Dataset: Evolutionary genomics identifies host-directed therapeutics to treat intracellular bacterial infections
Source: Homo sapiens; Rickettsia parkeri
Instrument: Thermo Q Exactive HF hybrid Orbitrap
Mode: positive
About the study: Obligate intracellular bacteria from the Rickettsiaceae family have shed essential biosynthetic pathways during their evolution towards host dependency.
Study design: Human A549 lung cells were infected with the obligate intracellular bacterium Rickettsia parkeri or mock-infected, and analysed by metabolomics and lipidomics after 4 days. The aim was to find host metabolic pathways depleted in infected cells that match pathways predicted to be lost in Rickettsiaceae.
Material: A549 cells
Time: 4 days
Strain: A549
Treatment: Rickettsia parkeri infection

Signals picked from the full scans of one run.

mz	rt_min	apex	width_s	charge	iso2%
949.8441	11.04	1.0e6	8	-	-
1013.9295	11.05	9.0e6	14	-	-
838.7851	11.05	3.6e6	5	1	21
896.8093	11.05	2.8e6	10	-	-
232.2038	11.05	2.5e6	11	-	-
232.4547	11.05	1.6e6	12	-	-
904.3575	11.05	1.2e6	3	-	-
933.7880	11.06	9.0e6	10	-	-
922.8229	11.06	4.1e6	7	1	-
1056.8952	11.06	2.8e6	11	-	-
993.8663	11.06	2.5e6	8	-	-
846.7923	11.06	2.4e6	11	-	-
949.7610	11.06	1.3e6	11	1	-
867.8573	11.06	1.1e6	4	-	-
929.3489	11.06	9.6e5	5	-	-
662.5722	11.06	8.7e5	15	-	-
872.8065	11.06	2.9e6	10	1	-
624.6405	11.06	1.3e6	19	-	-
313.1432	11.06	8.7e5	3	-	-
1031.8828	11.07	5.1e6	10	-	-
986.8539	11.07	2.9e6	6	1	-
601.5194	11.07	1.0e6	4	-	-
782.7597	11.08	1.1e7	5	1	18
934.7878	11.08	3.6e6	6	-	-
992.8614	11.08	2.6e6	11	-	-
1057.8971	11.08	2.3e6	11	-	-
523.4727	11.08	1.0e6	5	-	-
1088.9570	11.08	1.0e6	6	-	-
509.4928	11.09	3.4e6	5	1	-
852.8378	11.09	1.8e6	5	1	-
866.8527	11.09	1.8e6	5	-	-
765.7327	11.10	1.1e6	5	-	-
664.5875	11.10	8.2e5	17	-	-
535.5087	11.11	1.1e7	9	1	-
878.8539	11.11	9.0e6	8	1	22
892.8698	11.11	7.7e6	9	1	25
1025.9305	11.11	6.1e6	10	-	-
791.7491	11.11	3.4e6	8	1	20
222.7005	11.11	8.7e5	8	-	-
561.5243	11.12	9.4e6	7	-	-
537.5234	11.12	8.2e6	7	1	13
1030.8791	11.12	7.4e6	10	-	-
813.7306	11.12	3.7e6	8	1	-
549.4877	11.12	3.2e6	15	1	-
960.8033	11.12	2.9e6	9	-	-
818.7674	11.12	2.7e6	8	1	-
301.7880	11.12	2.5e6	3	-	-
898.8225	11.12	2.3e6	16	-	-
1082.9105	11.12	1.5e6	5	1	42
238.9586	11.12	1.0e6	9	-	-
238.7076	11.13	1.4e6	9	2	-
238.7151	11.13	9.6e5	10	-	-
1019.8807	11.14	1.0e6	8	-	-
867.7690	11.14	9.9e5	9	-	-
1038.9420	11.14	7.4e6	10	1	-
817.7642	11.14	4.5e6	8	-	-
843.7802	11.14	2.0e6	9	1	-
847.7949	11.14	8.8e5	6	-	-
1024.9267	11.15	7.6e6	11	-	-
839.7468	11.15	7.0e6	9	1	21
1022.9013	11.15	8.8e5	6	-	-
564.5433	11.16	6.3e6	8	1	-
944.9019	11.16	6.1e6	9	1	15
959.8038	11.16	5.4e6	10	-	-
589.5557	11.16	4.6e6	8	1	-
562.5278	11.16	3.7e6	8	-	-
895.7727	11.16	2.6e6	8	1	-
899.8260	11.16	1.8e6	13	-	-
1018.8793	11.16	1.4e6	15	-	-
922.7874	11.16	1.2e6	7	-	-
869.7573	11.16	1.1e6	10	1	-
855.7217	11.16	9.4e5	6	-	-
975.7761	11.16	8.9e5	9	-	-
894.8319	11.16	8.8e5	6	-	-
930.8854	11.16	5.2e6	7	1	-
526.4321	11.16	8.4e5	6	-	-
1021.8892	11.17	8.7e5	5	-	-
1064.9577	11.18	3.9e6	9	1	34
865.7616	11.19	4.2e6	9	1	-
985.8200	11.19	3.4e6	8	1	28
921.7888	11.19	2.3e6	8	-	-
1076.9577	11.19	1.5e6	7	-	-
587.5402	11.19	1.4e6	9	-	-
245.2117	11.19	8.1e5	8	-	-
1050.9424	11.20	4.0e6	8	1	-
924.8392	11.20	2.4e6	17	1	-
934.7877	11.20	2.3e6	4	-	-
1011.8355	11.20	1.8e6	7	-	-
746.6813	11.21	9.1e5	2	1	-
772.6967	11.21	1.8e6	4	1	27
369.3517	11.21	1.4e6	6	1	-
1077.9625	11.22	1.4e6	8	-	-
908.7726	11.22	9.5e5	3	-	-
1012.8377	11.22	9.1e5	6	-	-
941.7934	11.24	3.6e6	4	1	24
1090.9731	11.24	1.6e6	9	1	45
947.8045	11.24	1.1e6	6	-	-
627.5353	11.24	9.1e5	11	-	-
994.9224	11.24	3.2e6	5	1	-
796.7760	11.24	1.0e6	9	1	-
915.7777	11.25	4.2e6	5	1	-
1020.9342	11.25	2.8e6	4	1	35
970.9197	11.25	2.5e6	6	1	-
891.7771	11.25	2.2e6	6	1	-
591.5712	11.25	1.7e6	5	-	-
565.5550	11.25	1.6e6	4	1	-
950.8538	11.25	1.6e6	8	1	47
956.9005	11.25	1.4e6	3	-	-
966.8853	11.25	1.2e6	5	1	-
637.5567	11.25	8.4e5	4	-	-
962.8532	11.26	7.0e6	12	1	-
988.8700	11.26	2.3e6	14	1	-
968.8629	11.27	8.9e6	8	1	-
996.9327	11.27	1.9e6	9	1	-
848.8078	11.27	7.4e6	8	1	-
822.7916	11.27	5.3e6	7	1	21
869.7963	11.27	9.0e5	8	1	-
982.9170	11.28	1.4e6	4	1	-
904.9173	11.29	2.9e6	7	-	-
632.5697	11.29	1.3e6	8	-	-
606.5536	11.30	2.6e6	7	-	-
889.8366	11.30	2.0e6	12	-	-
921.8643	11.30	1.8e6	6	-	-
850.8173	11.30	1.3e6	7	-	-
854.8080	11.30	1.2e6	6	-	-
879.2886	11.30	8.5e5	4	-	-
961.8988	11.31	5.4e6	8	-	-
226.4548	11.31	3.5e6	7	-	-
752.5651	11.31	1.1e6	18	-	-
613.5577	11.31	9.2e5	12	-	-
226.2040	11.32	5.4e6	7	2	-
852.8020	11.33	7.4e6	6	1	-
995.8801	11.33	3.3e6	7	-	-
879.7204	11.33	1.2e6	3	-	-
922.8765	11.33	9.7e5	6	-	-
899.7459	11.33	8.5e5	7	-	-
960.8941	11.33	8.8e6	8	-	-
883.7728	11.33	6.6e6	8	-	-
605.5504	11.33	6.4e6	6	-	-
946.8719	11.33	5.2e6	7	1	-
301.7914	11.33	4.2e6	10	-	-
226.2112	11.33	3.4e6	7	-	-
226.4620	11.33	2.4e6	7	-	-
232.7153	11.33	2.1e6	9	2	-
925.7627	11.33	2.1e6	8	1	-
232.9660	11.33	1.6e6	8	-	-
565.5672	11.33	1.2e6	8	-	-
577.5191	11.34	5.0e6	14	1	-
603.5344	11.34	4.1e6	8	1	-
232.7078	11.34	3.6e6	8	2	-
232.9586	11.34	2.2e6	8	-	-
905.3213	11.34	1.9e6	7	1	-
904.3188	11.34	9.7e5	6	-	-
937.8950	11.34	9.2e5	7	-	-
994.8775	11.35	3.6e6	10	-	-
579.5349	11.35	2.1e6	6	1	-
910.7855	11.36	5.5e6	6	1	-
631.5659	11.36	2.7e6	7	-	-
884.7708	11.36	2.5e6	7	1	-
1017.9523	11.36	1.6e6	8	-	-
1015.8888	11.36	1.1e6	12	-	-
904.2713	11.36	1.0e6	7	-	-
903.2711	11.36	9.8e5	8	-	-
932.4605	11.36	9.2e5	4	-	-
808.7751	11.37	1.8e6	5	1	-
1084.9261	11.37	1.6e6	9	-	-
935.8041	11.38	9.8e6	10	1	-
1041.9614	11.38	5.8e6	9	-	-
1027.9460	11.38	5.4e6	10	-	-
301.7881	11.38	2.3e6	4	-	-
239.2116	11.38	1.3e6	9	-	-
239.4626	11.38	8.6e5	11	-	-
951.7771	11.38	1.7e6	6	1	-
1020.8927	11.38	1.4e6	9	1	-
537.5368	11.38	1.2e6	2	-	-
1022.9487	11.39	1.1e6	7	1	-
959.8756	11.40	9.6e6	10	-	-
1026.9424	11.40	8.2e6	10	-	-
1040.9578	11.40	8.1e6	10	-	-
961.8196	11.40	6.5e6	6	1	-
874.8242	11.40	4.3e6	13	1	-
1042.9651	11.40	2.4e6	8	-	-
937.8051	11.40	1.4e6	5	-	-
1014.8857	11.40	1.1e6	15	-	-
1085.9288	11.40	1.1e6	10	-	-
1066.9738	11.41	3.6e6	12	-	-
918.7967	11.41	1.1e6	11	-	-
866.8180	11.41	1.0e6	4	1	-
239.2189	11.41	9.3e5	11	-	-
999.9100	11.41	8.2e5	6	-	-
900.8389	11.41	5.3e6	7	1	-
951.8571	11.41	9.4e5	7	-	-
926.8544	11.42	2.3e6	11	-	-
1046.9109	11.42	9.1e5	6	-	-
1376.3030	11.43	8.6e5	2	1	-
1058.9107	11.44	4.4e6	14	1	-
902.8512	11.44	9.1e5	4	-	-
1052.9583	11.45	3.4e6	11	1	-
846.7995	11.45	2.9e6	7	1	-
892.8689	11.45	2.0e6	5	1	-
369.3516	11.45	1.9e6	7	1	-
1515.4371	11.45	8.4e5	3	1	33
1039.9458	11.45	8.2e5	12	-	-
841.7621	11.46	1.1e7	8	-	-
867.7779	11.46	9.7e6	10	1	-
987.8356	11.46	3.5e6	11	1	-
857.7358	11.46	1.0e6	6	-	-
819.7805	11.46	7.3e6	6	1	17
893.8360	11.46	6.1e6	9	1	9
880.8693	11.46	5.0e6	5	1	20
551.5037	11.46	3.1e6	6	1	-
815.7463	11.46	2.9e6	7	1	17
927.8573	11.46	1.5e6	11	-	-
883.7522	11.46	9.9e5	6	1	-
845.7960	11.47	5.8e6	6	-	-
894.8843	11.47	5.6e6	5	1	22
793.7647	11.47	2.6e6	5	1	19
842.7656	11.48	6.5e6	7	1	9
1078.9743	11.48	2.0e6	10	-	-
892.8303	11.49	1.0e7	10	-	-
539.5308	11.49	1.5e6	5	-	-
871.8119	11.49	1.4e6	7	-	-
1067.9775	11.49	2.7e6	11	-	-
535.5090	11.49	1.2e6	8	1	-
924.8066	11.49	8.8e5	6	-	-
949.9277	11.49	8.1e5	5	-	-
565.5524	11.50	3.8e6	8	1	12
962.8563	11.50	1.3e6	5	-	-
878.8536	11.50	1.1e6	6	-	-
1079.9775	11.51	1.7e6	9	-	-
872.8145	11.51	8.5e5	8	-	-
1119.0057	11.51	9.3e5	10	-	-
958.9179	11.52	2.9e6	8	1	26
1092.9897	11.52	2.3e6	10	1	-
301.7924	11.52	1.7e6	3	-	-
952.8706	11.52	1.0e6	10	-	-
974.9397	11.52	9.5e5	7	-	-
1013.8513	11.53	1.8e6	10	1	32
1034.9095	11.54	1.2e7	15	1	-
970.8787	11.54	9.3e6	9	1	-
591.5711	11.54	3.5e6	8	1	-
949.8195	11.54	1.3e6	5	1	22
923.8033	11.54	1.2e6	9	-	-
1039.8669	11.54	9.6e5	7	1	-
1104.9898	11.55	8.3e5	11	1	-
893.7933	11.56	3.9e6	8	1	21
972.9338	11.57	3.7e6	12	1	-
774.7129	11.57	2.0e6	4	1	20
984.9341	11.57	1.8e6	2	1	-
917.8674	11.58	1.8e6	11	-	-
964.8706	11.59	6.3e6	16	1	-
943.8093	11.59	1.1e6	8	1	-
969.8241	11.59	1.1e6	6	1	28
825.8103	11.59	8.3e5	9	-	-
990.8855	11.60	2.6e6	9	1	-
919.8083	11.60	3.7e6	5	1	22
998.9515	11.60	3.1e6	7	1	-
615.5714	11.60	8.3e5	7	1	-
996.8928	11.61	3.8e6	10	1	-
824.8076	11.61	1.4e6	9	-	-
800.7284	11.62	1.2e6	5	1	-
1024.9663	11.62	1.1e6	7	-	-
940.8694	11.63	1.1e7	12	1	-
850.8232	11.63	5.3e6	9	1	18
1016.9022	11.63	8.2e5	14	-	-
1025.9700	11.64	9.4e5	9	-	-
1086.9421	11.65	2.6e6	7	1	-
301.7870	11.65	1.1e6	3	-	-
438.3792	11.65	1.0e6	85	-	-
876.8391	11.66	5.3e6	7	1	-
1022.9070	11.66	2.6e6	8	1	-
301.7967	11.66	1.6e6	8	-	-
233.4624	11.66	1.2e6	7	-	-
990.9400	11.66	7.2e6	6	-	-
975.9105	11.66	1.5e6	8	-	-
537.5365	11.66	1.4e6	14	-	-
953.7947	11.66	1.2e6	8	1	33
980.8127	11.66	1.0e6	9	1	-
963.8354	11.67	1.1e7	9	1	21
937.8197	11.67	9.8e6	8	1	-
976.9266	11.67	5.8e6	6	1	25
988.9232	11.67	5.1e6	8	1	-
911.8037	11.67	4.0e6	7	1	-
233.2190	11.67	2.0e6	5	2	-
239.7231	11.67	2.0e6	6	2	-
239.9738	11.67	1.4e6	5	-	-
233.4699	11.67	1.3e6	5	-	-
605.5504	11.67	1.1e6	8	-	-
659.5980	11.67	1.1e6	5	1	-
633.5818	11.67	8.4e5	5	1	-
902.8562	11.68	2.9e6	9	1	-
880.8324	11.68	2.4e6	5	1	18
301.7919	11.68	2.3e6	7	-	-
233.2116	11.68	1.8e6	7	2	-
991.9442	11.69	4.6e6	7	1	11
239.7153	11.69	2.4e6	7	2	-
1045.9851	11.69	1.7e6	8	1	-
239.9661	11.69	1.6e6	8	-	-
246.2191	11.69	1.1e6	8	2	-
979.8093	11.69	1.3e6	9	-	-
424.3634	11.69	1.0e6	41	-	-
1068.9892	11.71	7.8e6	10	1	33
1049.9285	11.71	9.7e5	5	-	-
1054.9741	11.72	7.5e6	9	1	-
966.8850	11.72	4.9e6	16	1	-
939.8220	11.72	1.7e6	5	-	-
989.8509	11.72	5.6e6	10	1	26
565.5676	11.72	1.2e6	11	-	-
1080.9890	11.75	2.3e6	13	-	-
928.8715	11.76	1.8e6	10	1	-
1095.0049	11.77	2.7e6	12	1	-
1015.8667	11.77	2.2e6	10	1	-
301.7958	11.77	1.2e6	3	-	-
1060.9271	11.78	8.4e6	6	1	-
1081.9932	11.78	1.8e6	13	-	-
1107.0048	11.80	1.4e6	9	-	-
1122.0235	11.80	1.1e6	9	-	-
897.8161	11.80	9.5e5	7	1	-
954.8849	11.80	9.1e5	7	-	-
869.7937	11.81	7.6e6	6	1	21
847.8113	11.81	2.8e6	5	1	21
843.7773	11.81	2.1e6	5	1	18
617.5870	11.81	1.4e6	7	1	-
920.9020	11.81	1.4e6	5	-	-
1041.8819	11.81	1.3e6	9	1	-
841.8313	11.81	8.2e5	5	-	-
948.9326	11.81	1.0e7	6	1	25
591.5714	11.81	8.2e6	5	1	-
960.9328	11.81	5.4e6	5	1	28
893.8663	11.81	3.2e6	6	-	-
563.5400	11.81	2.8e6	6	1	-
301.7953	11.81	1.2e6	5	-	-
874.8309	11.81	1.2e6	5	1	-
978.8509	11.81	8.8e5	7	-	-
565.5547	11.82	7.8e6	5	1	8
922.9159	11.82	3.7e6	5	1	23
908.9012	11.82	3.2e6	5	1	24
951.8364	11.82	1.1e6	7	-	-
934.9172	11.83	9.3e6	5	1	24
821.7954	11.83	1.2e6	5	1	-
990.8867	11.83	1.1e6	4	1	-
921.9062	11.83	9.2e5	5	-	-
998.9102	11.84	9.7e6	8	1	-
974.9489	11.84	5.8e6	7	1	29
920.8595	11.84	4.3e6	7	1	-
1000.9652	11.84	2.3e6	7	1	-
986.9488	11.84	2.0e6	4	1	25
977.8516	11.84	1.6e6	6	-	-
873.8282	11.84	1.5e6	6	-	-
537.5251	11.84	1.5e6	4	-	-
894.8808	11.84	8.5e5	5	-	-
895.8091	11.84	4.8e6	7	1	-
369.3516	11.84	2.1e6	6	1	-
1121.0193	11.84	1.3e6	11	-	-
921.8237	11.85	2.0e6	7	1	22
776.7275	11.85	1.5e6	4	1	-
1108.0074	11.86	8.8e5	9	-	-
619.6023	11.86	8.7e5	8	-	-
1018.9168	11.88	5.0e6	5	1	-
997.8553	11.88	1.1e6	3	1	-
947.8394	11.88	9.4e5	5	1	-
1076.9999	11.88	8.7e5	3	-	-
992.9027	11.89	9.6e6	4	1	-
1026.9845	11.89	1.2e6	5	1	-
852.8377	11.89	1.0e6	6	-	-
802.7436	11.89	9.3e5	4	-	-
1024.9251	11.90	4.7e6	7	1	-
991.8663	11.90	9.0e6	6	-	-
1088.9565	11.90	5.4e6	6	1	-
1114.9724	11.90	1.4e6	7	1	-
803.7475	11.90	9.1e5	3	-	-
968.9003	11.91	6.2e6	9	1	-
1048.9258	11.91	1.1e6	6	-	-
965.8515	11.92	6.9e6	6	-	-
878.8543	11.92	3.1e6	5	1	20
246.7309	11.92	2.9e6	4	2	-
246.9817	11.92	2.1e6	4	-	-
638.6563	11.92	1.9e6	62	-	-
1007.8405	11.92	1.4e6	5	1	-
981.8253	11.92	9.4e5	5	1	-
987.4844	11.92	9.1e5	4	1	-
1016.9550	11.93	5.8e6	6	1	-
765.5781	11.93	4.9e6	69	-	-
246.7228	11.93	3.6e6	5	2	-
240.2190	11.93	2.7e6	5	2	-
240.2269	11.93	2.4e6	4	2	-
1050.9387	11.93	2.3e6	7	1	-
240.4777	11.93	1.5e6	4	-	-
687.6280	11.93	1.4e6	4	1	-
661.6132	11.93	9.8e5	4	1	-
253.4775	11.93	8.2e5	5	-	-
961.4492	11.93	8.2e5	4	1	-
1083.0048	11.93	7.7e6	7	1	-
392.2279	11.93	3.8e6	185	-	-
904.8719	11.93	3.2e6	5	1	-
246.9736	11.93	2.4e6	5	-	-
240.4697	11.93	1.7e6	5	-	-
575.5036	11.93	1.0e6	4	-	-
992.8647	11.94	4.4e6	5	-	-
1097.0203	11.95	8.9e6	7	1	-
